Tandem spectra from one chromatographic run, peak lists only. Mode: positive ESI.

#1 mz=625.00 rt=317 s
<peaks>
91.055:16
100.113:16
114.092:78
120.081:19
129.067:17
135.081:17
136.076:16
146.060:43
156.078:30
182.083:16
210.149:19
220.171:22
226.159:31
228.163:19
238.160:41
290.212:43
292.130:22
308.223:65
331.210:100
332.213:17
341.246:16
411.227:20
464.312:23
550.345:20
559.313:37
563.379:93
564.381:27
576.410:16
</peaks>

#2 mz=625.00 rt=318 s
<peaks>
91.055:10
100.113:9
110.071:9
114.092:47
120.081:9
129.067:8
135.080:9
146.061:24
156.078:16
210.149:13
226.159:19
228.161:14
238.159:30
265.115:8
290.212:11
292.130:12
308.223:15
331.210:72
332.213:12
341.245:11
418.304:11
464.309:20
541.394:9
550.349:15
559.313:19
563.378:100
564.381:29
576.409:10
</peaks>

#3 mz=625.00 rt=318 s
<peaks>
91.054:6
100.113:7
114.092:31
129.068:6
135.081:6
146.060:14
156.077:11
210.147:9
226.159:11
227.173:6
228.162:9
238.159:17
292.130:6
292.227:9
310.238:6
331.210:46
332.213:8
341.245:8
418.304:11
464.310:18
541.396:8
550.347:10
559.313:11
563.378:100
564.381:30
565.385:6
576.407:6
619.393:6
</peaks>

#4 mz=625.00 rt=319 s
<peaks>
100.112:4
114.092:24
135.080:4
146.061:9
156.077:7
184.074:4
196.169:4
210.148:7
226.159:9
227.173:4
228.160:5
238.160:13
292.228:12
310.237:9
331.210:33
332.214:5
341.245:6
418.304:9
451.279:6
464.310:17
465.314:4
541.396:10
550.347:6
559.313:6
562.348:5
563.378:100
564.381:31
565.384:6
</peaks>

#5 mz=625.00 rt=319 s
<peaks>
100.113:5
114.092:24
135.081:4
146.061:6
156.078:5
184.074:5
196.171:4
210.149:8
226.159:10
227.172:4
228.162:6
238.160:11
263.127:4
292.227:12
310.238:9
331.210:28
332.213:5
341.246:5
418.303:8
451.278:8
464.310:15
472.256:4
541.396:9
562.348:5
563.378:100
564.381:29
565.384:6
579.352:4
</peaks>

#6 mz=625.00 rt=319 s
<peaks>
100.112:4
114.092:25
135.080:5
146.061:5
156.078:4
184.074:5
210.149:7
226.159:14
228.161:5
238.160:9
292.228:8
310.238:6
331.210:26
332.213:4
341.246:4
418.304:6
451.278:12
464.310:13
465.313:4
472.256:7
526.372:4
541.396:9
548.352:4
562.346:5
563.378:100
564.381:31
565.384:5
579.349:4
</peaks>

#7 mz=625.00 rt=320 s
<peaks>
91.055:3
100.113:4
114.092:28
135.081:4
146.061:4
184.073:4
210.147:8
226.159:16
227.166:4
228.161:5
238.159:6
292.228:4
331.210:26
332.212:4
341.244:3
451.277:16
452.281:4
464.310:12
465.314:4
472.256:11
472.759:4
541.396:10
548.354:3
562.347:4
563.378:100
564.381:30
565.382:5
579.349:4
</peaks>

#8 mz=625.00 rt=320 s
<peaks>
114.092:28
133.089:4
135.081:5
146.061:5
199.076:4
210.148:8
226.159:18
227.169:6
228.161:6
238.160:6
241.124:4
255.066:7
331.209:27
332.213:4
451.278:18
452.281:4
464.309:13
472.256:18
472.760:7
475.193:5
526.372:4
541.395:11
548.354:5
562.347:4
563.378:100
564.381:30
565.383:6
579.351:4
</peaks>

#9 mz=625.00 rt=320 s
<peaks>
114.092:35
120.081:8
135.081:6
137.024:7
146.060:8
199.076:9
210.147:10
226.159:18
228.161:8
238.159:8
241.124:7
255.066:18
265.117:9
331.209:26
451.278:17
464.309:13
472.256:28
472.759:13
475.194:7
517.340:5
526.372:6
541.396:10
548.355:7
562.346:6
563.378:100
564.381:30
565.385:6
576.409:6
</peaks>

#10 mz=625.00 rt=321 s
<peaks>
91.054:9
114.092:37
120.081:16
135.081:8
137.024:15
146.061:15
181.066:11
199.076:21
210.149:11
226.159:17
228.162:12
238.161:12
241.123:10
255.066:42
265.118:21
331.210:27
446.194:8
451.278:14
464.310:12
472.257:30
472.758:13
526.372:9
532.303:16
541.396:9
548.354:10
563.378:100
564.381:32
576.408:12
</peaks>

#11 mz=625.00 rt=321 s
<peaks>
91.055:10
114.092:35
120.081:25
135.081:10
137.024:24
146.060:21
181.065:16
199.076:34
209.060:10
210.148:12
226.159:14
228.160:9
238.160:15
255.066:67
256.069:10
265.118:37
331.209:25
446.193:14
472.256:19
526.373:9
532.301:35
533.304:12
548.351:10
550.348:9
563.378:100
564.381:30
576.408:16
577.405:9
</peaks>

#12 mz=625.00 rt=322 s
<peaks>
91.054:9
114.092:28
120.081:25
137.024:20
146.060:20
153.069:8
181.065:13
199.076:28
209.061:9
210.149:11
226.158:10
238.159:13
255.066:58
256.070:9
265.119:40
268.193:9
279.135:10
331.209:16
356.197:8
446.192:14
472.256:8
532.302:43
533.305:12
548.354:8
563.378:100
564.381:30
576.408:19
577.406:8
</peaks>

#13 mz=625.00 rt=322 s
<peaks>
91.055:6
114.092:21
120.081:19
135.081:6
137.024:14
146.061:15
181.065:9
199.076:20
209.061:6
210.149:8
226.159:12
238.160:13
240.176:7
255.066:41
256.069:6
265.118:29
268.193:9
279.134:10
331.209:10
356.196:6
446.192:10
532.302:35
533.305:10
541.396:7
563.378:100
564.381:30
576.408:19
577.406:8
</peaks>

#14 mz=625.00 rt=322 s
<peaks>
91.054:6
114.092:27
120.081:16
135.080:7
137.024:11
146.061:14
181.066:7
199.076:15
210.149:9
226.159:18
228.160:7
238.160:16
240.174:7
255.066:31
265.118:22
279.134:7
331.209:8
356.196:6
397.305:6
446.193:7
447.212:6
532.301:25
533.305:8
541.395:8
563.378:100
564.381:30
576.408:26
577.406:12
</peaks>

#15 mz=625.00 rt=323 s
<peaks>
91.054:8
100.112:8
114.092:42
120.081:16
135.081:10
137.023:10
146.061:16
199.076:13
210.149:14
226.159:35
228.162:12
230.191:8
238.160:20
240.175:8
255.066:27
265.118:18
331.209:8
341.245:8
387.198:8
397.307:8
447.218:10
532.301:19
541.393:8
563.378:100
564.381:30
576.409:43
577.406:20
</peaks>

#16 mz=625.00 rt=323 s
<peaks>
72.081:12
91.054:19
100.113:22
114.092:100
120.081:17
128.065:11
135.081:18
146.061:22
196.169:12
210.148:29
226.160:61
228.161:20
230.192:17
238.160:27
240.175:13
255.065:25
265.120:15
331.209:11
341.245:12
387.200:16
447.220:15
451.280:17
532.303:13
562.352:20
563.380:94
564.382:25
576.411:68
577.408:35
</peaks>

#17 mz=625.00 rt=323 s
<peaks>
91.055:17
114.092:100
120.081:19
135.081:19
146.061:24
182.083:26
210.148:31
222.186:22
226.159:55
227.171:24
228.162:31
230.191:19
238.160:25
265.115:16
268.193:24
341.244:17
387.200:16
431.253:22
451.278:41
562.348:30
563.377:60
564.380:17
576.409:76
577.402:49
612.329:26
</peaks>

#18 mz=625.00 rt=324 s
<peaks>
91.054:17
114.092:100
120.081:19
135.080:18
146.061:22
156.077:17
182.082:56
210.148:26
222.186:46
226.159:36
227.172:18
228.161:32
238.160:19
240.195:22
268.192:49
341.244:17
345.145:30
413.243:20
431.254:57
451.278:76
452.281:20
550.348:17
562.347:21
563.376:24
576.408:61
577.401:47
612.329:57
613.332:24
</peaks>

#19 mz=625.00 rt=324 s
<peaks>
91.054:17
114.092:83
120.081:19
133.101:16
136.076:20
146.061:18
156.077:17
165.057:18
182.081:79
210.150:18
222.185:72
226.158:20
228.162:30
238.160:15
240.195:32
250.180:18
266.175:14
268.191:72
345.145:41
413.243:27
431.254:82
432.259:22
451.278:100
452.280:23
576.409:40
577.400:39
612.328:93
613.330:38
</peaks>

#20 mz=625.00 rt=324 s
<peaks>
91.055:14
114.092:61
120.081:15
133.101:16
136.076:20
146.061:13
151.113:14
156.078:13
165.056:19
182.082:87
210.148:13
222.186:77
226.159:14
228.161:23
240.195:32
250.180:17
266.176:18
268.192:74
345.145:46
413.243:32
431.254:88
432.257:21
451.278:91
452.281:21
576.409:25
577.399:28
612.328:100
613.331:40
</peaks>

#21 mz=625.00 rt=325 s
<peaks>
114.092:64
120.081:16
133.100:16
136.076:20
146.061:14
151.112:13
156.077:14
165.055:20
182.082:91
210.149:14
222.185:76
226.158:16
228.162:25
240.195:36
250.180:19
266.175:23
268.191:76
345.145:48
413.243:32
431.254:88
432.257:23
451.278:79
452.281:18
494.269:17
576.407:23
577.400:26
612.328:100
613.332:40
</peaks>

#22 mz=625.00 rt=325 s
<peaks>
114.092:84
136.077:22
156.078:19
165.056:19
182.082:83
210.149:21
222.186:71
226.159:28
228.161:23
230.192:17
238.163:28
240.194:33
250.180:17
262.163:21
266.175:29
268.192:70
345.145:45
413.243:33
431.254:80
432.258:20
451.278:70
494.269:37
494.770:17
576.408:32
577.398:30
604.895:17
612.328:100
613.332:39
</peaks>

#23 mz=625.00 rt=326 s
<peaks>
114.092:100
120.081:19
156.077:35
182.082:61
210.148:29
222.186:46
226.159:38
227.174:19
228.165:43
230.191:23
238.160:42
240.196:21
262.163:26
266.176:26
268.191:44
345.145:30
413.244:19
431.254:59
451.277:42
494.269:88
494.771:37
576.409:38
577.399:40
582.913:22
604.896:34
605.396:23
612.327:62
613.332:27
</peaks>

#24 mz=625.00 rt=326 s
<peaks>
100.113:18
110.071:23
114.092:100
123.081:19
135.080:19
146.061:22
156.077:45
182.083:25
196.170:17
210.148:28
222.185:19
226.159:36
228.165:40
230.190:30
238.160:44
262.163:19
268.193:20
341.245:18
431.254:25
494.269:92
494.771:37
576.408:31
577.398:39
582.913:28
583.415:18
604.895:40
605.399:34
612.328:26
</peaks>

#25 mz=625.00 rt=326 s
<peaks>
100.113:19
110.071:24
114.092:100
123.081:22
135.080:18
146.060:20
156.077:43
196.170:17
210.149:28
222.127:18
223.136:24
226.159:36
228.161:32
228.175:18
230.191:34
238.159:47
240.176:26
341.243:17
376.162:17
494.270:69
494.771:30
562.346:19
576.408:18
577.394:43
582.913:31
583.415:24
604.896:46
605.398:34
</peaks>

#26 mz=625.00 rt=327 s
<peaks>
91.055:16
100.113:17
110.071:21
114.092:100
123.080:36
135.081:23
146.061:21
156.077:40
196.171:20
210.148:30
222.128:26
223.137:31
226.159:31
227.174:17
228.165:35
230.191:33
238.160:50
240.175:43
341.245:22
464.309:23
494.271:40
494.772:16
577.393:48
578.396:17
582.914:34
583.415:26
604.896:53
605.398:38
</peaks>

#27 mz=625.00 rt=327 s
<peaks>
100.113:19
114.092:100
121.028:17
123.081:41
135.080:18
146.061:18
156.078:25
196.169:17
210.148:33
222.128:26
223.137:24
226.158:31
227.174:20
228.166:42
230.190:25
238.160:42
240.175:50
341.246:20
463.159:17
464.311:24
550.350:29
577.393:55
578.397:18
582.914:34
583.415:25
593.907:19
604.896:50
605.397:39
</peaks>

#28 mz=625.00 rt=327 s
<peaks>
91.054:19
100.113:20
114.092:100
123.080:44
135.080:21
146.061:21
156.077:22
196.170:21
210.148:38
222.128:20
223.137:22
226.158:31
228.166:47
230.191:27
238.160:52
240.175:61
242.190:19
341.246:22
463.158:25
464.310:19
550.348:43
564.363:34
577.393:71
578.395:21
582.915:39
583.415:30
604.896:57
605.397:44
</peaks>

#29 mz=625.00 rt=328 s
<peaks>
91.054:16
100.112:19
114.092:100
123.081:36
135.080:20
146.060:17
156.078:17
196.170:21
210.147:39
226.158:33
227.174:17
228.166:46
230.191:23
238.159:48
240.175:49
242.191:18
341.244:19
342.189:23
463.157:23
550.347:36
564.362:56
565.364:17
577.393:66
578.397:23
582.914:39
583.416:25
604.896:55
605.398:38
</peaks>

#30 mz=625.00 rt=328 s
<peaks>
91.055:16
100.112:22
114.092:100
123.081:24
135.081:20
146.060:16
196.171:18
210.147:45
226.158:34
228.166:46
230.191:22
238.160:54
240.175:42
341.244:19
342.189:20
451.277:36
463.158:16
542.381:17
550.347:25
553.266:17
564.362:97
565.366:26
577.393:75
578.397:24
582.914:33
583.416:24
604.896:49
605.398:36
</peaks>

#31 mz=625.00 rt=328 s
<peaks>
91.055:9
100.112:13
114.092:69
135.080:12
146.061:10
196.170:11
210.149:28
226.158:23
227.173:12
228.164:31
230.191:15
238.160:27
240.174:20
242.191:11
245.096:20
266.211:9
341.242:11
451.277:45
452.282:12
542.379:17
564.362:100
565.365:30
577.393:47
578.396:14
582.912:17
583.414:13
604.896:26
605.398:20
</peaks>

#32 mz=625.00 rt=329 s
<peaks>
100.113:11
114.092:55
135.081:10
146.060:8
196.170:8
210.149:29
226.158:18
227.172:11
228.164:27
230.191:11
238.160:18
240.175:12
242.191:8
245.096:36
266.213:9
411.286:9
451.278:65
452.282:16
542.379:16
564.362:100
565.365:29
568.197:8
577.393:38
578.398:12
582.913:12
583.417:8
604.896:18
605.397:12
</peaks>

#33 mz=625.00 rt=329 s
<peaks>
100.113:12
114.092:64
135.081:11
210.148:35
226.158:19
227.173:13
228.163:32
230.191:16
238.160:17
240.175:12
242.190:11
245.096:74
266.212:13
411.286:12
451.278:100
452.281:24
467.231:11
493.165:15
519.221:13
542.379:15
564.362:100
565.365:29
568.197:16
577.393:41
578.396:13
582.913:11
604.896:15
605.397:13
</peaks>

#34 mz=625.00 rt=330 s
<peaks>
100.112:14
114.092:70
120.081:12
135.081:14
210.148:34
226.159:19
227.174:14
228.164:33
230.191:18
238.160:16
242.190:14
245.096:87
246.100:11
265.116:13
266.213:13
411.288:12
451.278:100
452.281:23
467.230:12
493.165:18
516.282:13
519.220:16
564.362:69
565.365:21
568.195:19
577.393:40
578.396:14
604.896:13
</peaks>

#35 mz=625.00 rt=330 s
<peaks>
100.112:16
114.092:100
120.081:18
135.081:21
146.061:19
156.078:16
210.149:43
226.159:31
227.173:20
228.162:39
230.191:27
238.158:16
240.175:17
242.190:22
245.096:97
265.116:21
341.244:18
451.278:96
452.282:22
464.310:23
493.164:21
516.283:31
564.363:50
565.366:17
568.196:21
577.394:57
578.396:19
605.400:16
</peaks>

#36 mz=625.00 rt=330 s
<peaks>
100.112:16
114.092:100
120.081:24
135.081:21
146.061:23
156.078:17
196.170:17
210.148:35
226.158:33
227.173:19
228.165:44
230.191:28
238.160:25
240.174:21
242.190:21
245.096:54
254.211:23
265.116:23
271.061:16
341.245:16
451.278:44
464.310:45
516.284:56
516.783:23
532.303:18
564.362:23
577.393:64
578.396:21
</peaks>

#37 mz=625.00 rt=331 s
<peaks>
100.113:16
114.092:100
120.080:22
135.081:19
146.060:21
210.149:30
226.158:32
227.173:19
228.165:40
230.190:23
238.160:21
240.176:22
242.191:22
245.096:23
254.212:25
265.117:23
271.060:25
451.277:17
464.309:56
516.283:79
516.784:40
517.285:15
532.303:15
577.394:60
578.398:21
605.412:19
</peaks>

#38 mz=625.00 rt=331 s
<peaks>
114.092:100
120.081:20
135.081:19
146.062:25
156.079:16
196.171:16
210.149:29
226.159:26
227.175:16
228.163:38
230.191:21
238.159:19
240.176:23
242.190:21
254.211:24
265.116:25
271.060:33
341.245:17
464.310:51
516.283:89
516.785:40
564.365:25
577.394:64
578.397:21
</peaks>

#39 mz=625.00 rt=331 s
<peaks>
91.055:16
100.112:17
114.092:100
120.081:20
135.080:20
146.060:20
156.077:18
210.149:29
226.158:22
227.176:16
228.160:28
230.191:23
238.160:18
240.175:22
242.191:19
265.116:23
271.061:35
340.191:18
341.242:18
464.310:40
516.283:64
516.784:30
564.363:49
577.394:63
578.397:24
</peaks>

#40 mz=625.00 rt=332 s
<peaks>
100.113:18
114.092:100
135.081:19
146.060:19
156.077:19
196.170:18
210.148:36
226.157:21
227.174:17
228.162:34
230.190:23
240.175:20
242.190:20
265.115:22
271.061:32
341.246:19
464.308:33
516.282:32
562.346:21
564.362:85
565.366:26
577.393:74
578.399:26
</peaks>

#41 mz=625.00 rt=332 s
<peaks>
100.113:13
114.092:72
135.080:13
146.060:14
156.078:16
210.148:27
226.158:13
227.174:12
228.162:25
230.191:17
242.190:14
271.061:13
341.246:14
431.226:16
464.309:29
516.281:12
542.379:15
562.346:17
564.362:100
565.366:30
577.394:47
578.397:16
592.252:16
</peaks>

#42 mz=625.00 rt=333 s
<peaks>
100.113:8
114.092:44
135.080:9
146.061:10
156.078:13
182.155:8
196.170:8
210.149:21
226.159:8
228.165:19
230.190:11
242.191:10
341.244:9
431.229:10
464.310:25
542.381:15
562.348:13
564.363:100
565.366:31
577.393:29
578.399:9
592.252:14
</peaks>

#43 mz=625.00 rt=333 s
<peaks>
100.113:9
110.072:8
114.092:39
135.079:8
146.061:9
156.078:12
210.149:18
226.158:7
228.162:13
228.174:8
230.190:9
242.190:10
252.175:7
341.246:9
464.309:27
465.313:7
542.380:15
562.346:10
564.362:100
565.365:29
577.393:24
578.397:9
591.411:7
592.252:12
</peaks>

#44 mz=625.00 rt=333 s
<peaks>
110.071:7
114.092:38
135.080:8
146.060:8
156.077:12
210.150:17
226.158:9
228.167:21
230.191:9
242.191:10
268.193:7
341.245:9
396.272:9
464.309:27
465.315:8
542.380:15
562.347:9
564.362:100
565.365:29
577.393:20
591.408:9
592.253:8
612.329:7
</peaks>

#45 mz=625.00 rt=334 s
<peaks>
114.092:38
123.081:7
135.081:8
136.077:7
146.061:7
156.077:12
210.149:15
226.159:9
228.161:13
230.191:9
242.190:10
252.175:8
341.244:11
396.273:12
431.253:7
464.309:20
542.379:14
564.362:100
565.365:29
577.394:16
591.408:9
</peaks>

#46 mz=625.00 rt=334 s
<peaks>
100.113:8
114.092:43
123.081:10
135.081:9
136.076:8
146.060:10
156.078:15
196.169:8
210.149:15
226.159:8
228.162:17
230.191:8
242.191:10
252.175:8
341.245:12
396.273:12
464.309:13
542.380:13
564.363:100
565.366:30
577.394:12
591.408:10
</peaks>

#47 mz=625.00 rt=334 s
<peaks>
114.092:60
123.081:14
135.081:12
146.061:15
156.077:22
210.149:20
228.164:27
230.191:13
240.176:12
242.191:13
341.245:19
376.163:13
396.273:14
464.309:12
531.388:15
542.381:15
564.363:100
565.366:31
591.408:13
</peaks>

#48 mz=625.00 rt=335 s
<peaks>
114.092:93
146.061:27
156.077:32
210.149:32
228.167:52
230.191:19
240.175:25
341.244:24
396.272:19
507.686:21
531.387:28
538.295:20
564.363:100
565.365:31
</peaks>

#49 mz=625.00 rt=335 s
<peaks>
114.092:100
146.061:40
156.077:28
210.148:34
228.163:35
228.177:23
240.175:45
341.244:24
396.272:36
507.686:32
531.388:29
538.294:34
556.277:32
564.362:76
565.365:24
</peaks>

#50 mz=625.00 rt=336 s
<peaks>
114.092:100
146.061:55
149.097:25
156.077:24
210.149:32
228.173:36
240.176:62
341.245:25
396.273:51
411.224:30
507.687:32
538.294:53
538.798:26
556.276:52
564.362:84
565.367:25
</peaks>

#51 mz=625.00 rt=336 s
<peaks>
114.092:76
146.060:39
149.096:20
156.077:20
210.149:25
228.173:22
238.160:18
240.175:62
341.244:20
396.272:51
411.224:26
505.372:33
538.294:44
538.799:24
556.276:45
564.363:100
565.366:30
592.250:19
</peaks>

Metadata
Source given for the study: cover crops
Setting: hydroponic
Method: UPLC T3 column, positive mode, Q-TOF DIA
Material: root exudate
Title: CoverCrop RootExudates LCMS/MS DIA
Tags: cover crops, root exudates
Repository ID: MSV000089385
